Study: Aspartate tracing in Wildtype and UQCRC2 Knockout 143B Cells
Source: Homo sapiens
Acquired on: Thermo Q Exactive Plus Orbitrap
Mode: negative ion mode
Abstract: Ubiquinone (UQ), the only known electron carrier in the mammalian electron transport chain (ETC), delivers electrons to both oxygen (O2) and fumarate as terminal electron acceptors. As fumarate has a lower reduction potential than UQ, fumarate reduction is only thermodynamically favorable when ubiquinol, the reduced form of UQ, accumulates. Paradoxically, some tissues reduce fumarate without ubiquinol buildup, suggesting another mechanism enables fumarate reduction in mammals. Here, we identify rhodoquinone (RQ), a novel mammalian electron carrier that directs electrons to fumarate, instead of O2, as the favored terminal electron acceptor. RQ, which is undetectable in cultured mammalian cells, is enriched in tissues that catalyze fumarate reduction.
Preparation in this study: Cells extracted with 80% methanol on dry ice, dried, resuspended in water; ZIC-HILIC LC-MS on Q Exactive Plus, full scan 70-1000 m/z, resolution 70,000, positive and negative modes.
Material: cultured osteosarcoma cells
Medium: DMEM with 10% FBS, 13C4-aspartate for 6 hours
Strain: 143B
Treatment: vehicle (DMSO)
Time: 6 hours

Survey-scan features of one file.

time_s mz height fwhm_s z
492 330.919 2.6e4 11 -
492 236.799 2.6e4 9 -
492 170.828 2.5e4 7 -
492 248.054 1.5e5 32 1
492 247.040 5.0e4 9 -
492 312.908 4.7e4 7 1
492 307.060 3.9e4 16 -
492 356.016 2.8e4 7 -
492 375.188 2.4e4 16 -
493 232.924 1.8e5 7 -
493 245.043 1.8e5 13 -
493 167.833 1.7e5 14 -
493 260.980 1.3e5 11 -
493 283.030 1.2e5 10 -
493 319.006 1.0e5 10 1
493 286.912 8.9e4 7 -
493 154.946 7.6e4 11 -
493 128.891 7.1e4 9 -
493 258.921 6.7e4 6 -
493 105.018 6.1e4 40 -
493 110.925 4.6e4 16 -
493 174.946 4.5e4 19 -
493 288.909 4.0e4 10 -
493 108.901 3.5e4 9 -
493 217.018 3.3e4 13 -
493 360.010 2.5e4 9 -
493 358.012 2.4e4 6 -
493 228.803 2.4e4 7 -
494 282.065 1.4e5 14 1
494 418.112 9.6e4 32 1
494 246.956 2.7e4 13 -
495 258.982 1.1e5 16 -
495 215.023 7.9e4 16 -
495 479.117 4.4e4 19 1
495 127.014 3.2e4 14 -
495 318.010 3.1e4 10 -
495 322.066 3.1e4 7 -
495 282.033 3.0e4 11 -
495 344.092 2.8e4 17 -
495 348.106 2.7e4 7 -
495 240.981 5.8e4 6 -
495 391.024 3.6e4 11 -
495 272.935 3.2e4 7 -
495 299.024 2.8e4 13 -
495 294.179 2.7e4 33 -
496 107.035 1.6e5 6 -
496 132.055 1.5e5 6 -
496 187.071 1.2e5 13 -
496 170.832 8.8e4 36 -
496 238.984 7.1e4 6 -
496 361.007 7.1e4 14 1
496 168.835 6.2e4 13 -
496 99.924 6.0e4 26 -
496 226.001 4.8e4 10 -
496 275.929 4.3e4 7 -
496 197.054 4.1e4 14 -
496 163.061 3.9e4 7 -
496 177.039 3.7e4 11 -
496 274.931 3.6e4 7 -
496 157.115 3.6e4 6 -
496 197.117 3.4e4 7 -
496 110.071 3.4e4 14 -
496 189.076 3.4e4 6 -
496 236.958 3.2e4 13 -
496 156.865 3.1e4 11 -
496 354.053 3.0e4 13 -
496 295.007 2.7e4 7 -
496 318.076 8.8e4 16 1
496 274.086 3.5e4 11 -
496 420.109 3.2e4 30 1
496 407.035 2.6e4 7 -
496 404.014 2.6e4 11 -
498 720.061 1.4e5 11 1
498 164.835 1.2e5 6 -
498 139.006 8.4e4 30 -
498 273.932 7.7e4 8 -
498 83.024 6.1e4 6 -
498 172.829 5.5e4 11 -
498 92.024 5.1e4 6 -
498 393.022 4.0e4 11 -
498 247.954 3.7e4 13 -
498 126.055 3.5e4 17 -
498 261.055 3.3e4 17 -
498 760.079 3.2e4 6 -
498 95.024 3.0e4 10 -
498 200.173 3.0e4 13 -
498 202.072 2.8e4 6 -
498 231.098 1.8e5 16 -
498 246.020 5.8e4 10 -
498 366.108 4.6e4 19 -
498 407.124 2.6e4 14 -
498 598.013 2.5e4 13 -
499 245.077 1.4e5 8 -
499 132.899 9.4e4 39 -
499 137.890 8.6e4 37 -
499 173.044 8.3e4 17 -
499 145.078 7.9e4 9 -
499 201.801 5.5e4 10 -
499 111.007 5.2e4 40 -
499 218.994 4.7e4 7 -
499 314.112 4.4e4 3 -
499 293.010 3.6e4 11 -
499 82.953 3.4e4 6 -
499 316.114 3.3e4 11 -
499 187.024 3.1e4 6 -
499 305.064 2.8e4 13 -
499 357.141 2.4e4 6 -
499 385.023 1.2e5 10 -
499 517.127 8.2e4 9 1
499 333.059 4.7e4 13 -
499 424.033 3.5e4 9 -
499 482.150 2.9e4 10 1
500 135.893 1.9e5 40 -
500 181.028 1.7e5 14 -
500 136.862 1.3e5 40 -
500 181.037 1.1e5 14 -
500 202.082 1.0e5 16 -
500 145.041 8.2e4 10 -
500 319.026 8.1e4 10 -
500 219.070 6.7e4 16 -
500 219.931 5.5e4 9 -
500 185.980 5.2e4 9 -
500 162.957 4.7e4 16 -
500 220.929 4.1e4 9 -
500 115.002 3.9e4 13 -
500 387.019 3.6e4 10 -
500 73.568 3.5e4 9 -
500 831.153 3.5e4 10 -
500 221.927 3.1e4 9 -
500 187.977 2.6e4 7 -
500 553.074 2.5e4 10 -
500 351.097 2.5e4 4 -
501 551.078 3.6e4 10 -
501 662.603 3.3e4 10 -
501 367.081 2.4e4 7 -
502 383.027 1.9e5 9 -
502 145.003 1.4e5 14 -
502 155.064 1.4e5 26 -
502 384.024 1.1e5 10 -
502 808.171 8.4e4 10 -
502 194.905 5.4e4 27 -
502 127.045 4.9e4 6 -
502 88.003 4.9e4 29 -
502 386.022 4.7e4 9 -
502 873.190 4.2e4 9 -
502 156.065 3.9e4 34 -
502 99.044 3.6e4 6 -
502 158.081 3.6e4 16 -
502 97.148 2.7e4 7 -
502 371.071 5.4e4 8 -
502 411.077 2.6e4 14 -
502 528.204 2.4e4 11 -
503 457.167 2.0e5 10 1
503 84.044 1.6e5 14 -
503 830.152 5.0e4 6 -
503 150.000 3.5e4 10 -
503 183.017 3.4e4 6 -
503 237.956 3.2e4 11 -
503 357.153 3.0e4 11 -
504 367.105 1.5e5 19 1
504 333.111 5.2e4 10 -
504 385.146 2.5e4 11 -
505 607.227 8.8e4 9 1
505 627.220 8.2e4 9 1
505 481.164 6.5e4 7 1
505 128.047 5.7e4 10 -
505 309.109 5.1e4 16 -
505 187.133 4.9e4 36 -
505 265.020 4.3e4 11 -
505 437.116 3.9e4 10 -
505 402.164 3.5e4 13 -
505 434.135 2.7e4 30 -
505 356.149 1.8e5 11 -
505 257.077 8.9e4 14 1
505 458.125 6.8e4 10 1
505 661.170 3.3e4 9 1
506 329.086 1.2e5 7 1
506 275.088 1.1e5 14 1
506 168.014 9.3e4 16 -
506 347.050 6.6e4 11 -
506 115.919 6.5e4 11 -
506 141.979 5.1e4 14 -
506 422.120 4.7e4 10 1
506 72.992 4.2e4 13 -
506 136.996 3.9e4 9 -
506 356.050 3.8e4 13 -
506 159.129 3.5e4 14 -
506 432.128 3.0e4 10 -
506 90.932 3.0e4 6 -
506 259.141 2.3e4 9 -
506 237.134 2.3e4 7 -
506 436.112 1.8e5 9 -
506 379.082 6.4e4 17 -
506 383.100 4.2e4 19 -
506 330.024 3.1e4 10 -
506 456.070 2.3e4 9 -
508 124.000 2.0e5 9 -
508 74.023 1.3e5 19 -
508 472.065 9.5e4 10 1
508 100.932 9.4e4 14 -
508 86.023 8.1e4 17 -
508 308.032 7.8e4 9 -
508 97.039 7.7e4 13 -
508 99.055 7.7e4 14 -
508 181.965 6.2e4 11 -
508 110.043 4.8e4 10 -
508 359.168 4.5e4 14 -
508 241.011 4.0e4 11 -
508 276.063 3.9e4 10 -
508 156.138 3.1e4 7 -
508 337.090 2.8e4 9 -
508 243.038 2.7e4 6 -
508 361.973 2.3e4 9 -
508 606.166 5.5e4 9 1
508 507.150 4.6e4 10 1
508 640.116 2.6e4 9 -
509 82.028 1.3e5 19 -
509 83.024 1.2e5 6 -
509 787.116 7.5e4 11 -
509 123.961 6.4e4 16 -
509 128.047 5.8e4 7 -
509 110.023 5.4e4 39 -
509 460.109 4.8e4 9 1
509 186.114 4.1e4 16 -
509 272.008 3.7e4 12 -
509 200.996 3.5e4 7 -
509 568.155 2.7e4 10 -
509 451.011 7.0e4 9 1
509 439.054 4.2e4 9 -
509 585.110 3.2e4 9 1
510 377.085 2.0e5 15 1
510 335.095 1.8e5 14 1
510 417.060 1.5e5 10 1
510 116.927 1.5e5 21 -
510 80.964 1.4e5 29 -
510 286.977 1.0e5 11 -
510 188.046 9.7e4 9 -
510 272.999 8.1e4 11 -
510 116.034 6.5e4 26 -
510 81.952 5.6e4 11 -
510 158.089 5.1e4 36 -
510 113.034 5.1e4 13 -
510 99.007 4.7e4 23 -
510 127.056 4.5e4 7 -
510 127.111 4.4e4 13 -
510 328.022 4.1e4 9 -
510 474.060 4.0e4 10 -
510 136.039 3.6e4 33 -
510 294.054 2.5e4 13 -
510 155.034 2.4e4 7 -
511 429.956 7.0e4 8 -
511 430.954 3.4e4 10 -
511 249.055 3.1e4 16 -
511 564.057 2.8e4 9 1
511 401.065 2.3e4 10 -
512 125.003 1.2e5 11 -
512 188.062 1.2e5 11 -
512 108.011 8.7e4 14 -
512 106.979 7.6e4 11 -
512 235.075 7.5e4 10 -
512 270.076 7.4e4 7 -
512 171.048 7.4e4 16 -
512 182.986 7.3e4 13 -
512 157.115 6.8e4 20 -
512 157.128 6.1e4 10 -
512 145.005 4.6e4 7 -
512 142.086 4.3e4 9 -
512 84.008 4.1e4 19 -
512 321.130 3.8e4 14 -
512 221.117 3.4e4 20 -
512 576.952 3.3e4 9 1
512 235.133 2.4e4 3 -
512 302.099 2.1e5 13 1
512 543.001 6.1e4 7 1
512 418.000 5.0e4 9 -
512 335.052 4.1e4 9 -
512 453.006 3.3e4 10 -
513 165.018 9.2e4 30 -
513 189.052 8.3e4 13 -
513 624.065 4.9e4 6 -
513 431.951 4.2e4 9 -
513 251.017 4.0e4 9 -
513 72.008 3.7e4 9 -
513 167.057 2.5e4 6 -
513 403.128 2.3e4 14 -
514 499.051 1.2e5 7 1
514 521.033 6.3e4 7 -
514 404.104 2.8e4 16 -
514 600.057 2.6e4 10 -
515 530.172 5.0e4 11 -
515 91.039 4.9e4 14 -
515 159.126 4.9e4 11 -
515 108.020 4.9e4 10 -
515 474.114 3.6e4 11 1
515 123.080 3.3e4 21 -
515 150.000 3.1e4 13 -
515 614.020 3.1e4 7 -
515 453.073 1.7e5 9 -
515 232.065 1.1e5 14 -
515 475.054 2.8e4 9 -
515 578.072 2.5e4 9 -
515 374.036 2.4e4 9 -
516 313.071 1.1e5 9 -
516 287.981 9.7e4 9 -
516 453.059 9.6e4 10 1
516 434.102 9.3e4 10 -
516 100.075 7.7e4 16 -
516 578.088 6.7e4 6 -
516 487.010 5.1e4 9 1
516 149.985 3.4e4 7 -
516 221.154 3.2e4 17 -
516 292.046 2.6e4 11 -
516 556.105 5.1e4 9 1
516 612.025 3.4e4 9 1
516 469.047 3.0e4 7 -
518 190.059 1.6e5 16 -
518 243.062 8.5e4 13 -
518 125.899 6.7e4 9 -
518 141.054 4.4e4 20 -
518 146.072 2.9e4 7 -
518 682.117 2.7e4 7 -
518 265.086 5.8e4 15 -
518 325.989 2.7e4 7 -
519 126.055 7.6e4 20 -
519 615.157 7.0e4 9 -
519 406.001 5.1e4 9 -
519 127.039 5.0e4 30 -
519 162.957 4.8e4 27 -
519 168.102 4.7e4 21 -
519 133.990 4.5e4 16 -
519 170.117 3.8e4 14 -
519 193.072 3.3e4 10 -
519 130.039 3.0e4 7 -
519 739.172 2.8e4 6 -
519 344.032 3.0e4 17 -
520 328.058 1.9e5 12 1
520 124.011 8.5e4 7 -
520 175.024 6.5e4 16 -
520 306.048 6.5e4 13 -
520 167.106 4.9e4 20 -
520 83.049 4.7e4 19 -
520 328.127 4.3e4 14 -
520 262.086 4.1e4 17 -
520 328.046 4.0e4 10 -
520 77.968 3.6e4 11 -
520 189.039 3.4e4 9 -
520 90.932 3.0e4 11 -
520 511.124 2.8e4 30 -
520 136.995 2.6e4 6 -
520 253.144 2.5e4 6 -
520 188.073 2.5e4 6 -
520 255.250 2.5e4 23 -
521 613.160 1.2e5 11 -
521 306.115 4.4e4 9 -
521 635.141 3.9e4 10 -
521 616.155 2.7e4 9 -
521 632.268 2.4e4 10 -
522 146.060 8.1e4 13 -
522 139.075 5.2e4 26 -
522 108.020 4.9e4 13 -
522 192.102 4.1e4 17 -
522 167.056 3.5e4 14 -
522 227.992 3.1e4 14 -
522 362.993 2.9e4 13 -
523 210.087 1.3e5 16 -
523 796.226 9.0e4 11 1
523 125.898 7.2e4 16 -
523 163.061 7.0e4 24 -
523 137.034 6.2e4 16 -
523 260.088 5.8e4 16 -
523 135.055 5.6e4 9 -
523 96.008 5.6e4 23 -
523 363.991 4.8e4 12 -
523 81.044 4.5e4 6 -
523 304.060 4.3e4 14 -
523 158.128 3.6e4 7 -
523 141.066 3.1e4 7 -
523 488.162 2.7e4 9 -
523 191.107 2.5e4 6 -
524 673.207 4.7e4 10 -
524 521.131 2.4e4 11 -
525 228.098 1.2e5 13 -
525 76.519 1.1e5 16 -
525 80.964 1.1e5 30 -
525 143.045 1.1e5 13 -
525 157.129 7.3e4 13 -
525 177.033 6.8e4 13 -
525 96.976 6.2e4 21 -
525 255.196 5.1e4 20 -
525 490.145 4.9e4 14 -
525 242.078 4.8e4 13 -
525 153.066 4.3e4 11 -
525 165.054 3.6e4 10 -
525 286.060 3.0e4 20 -
525 140.034 2.8e4 6 -
526 197.117 5.9e4 73 -
526 142.086 4.7e4 11 -
526 151.075 4.3e4 6 -
526 345.087 4.3e4 16 -
526 135.944 4.3e4 10 -
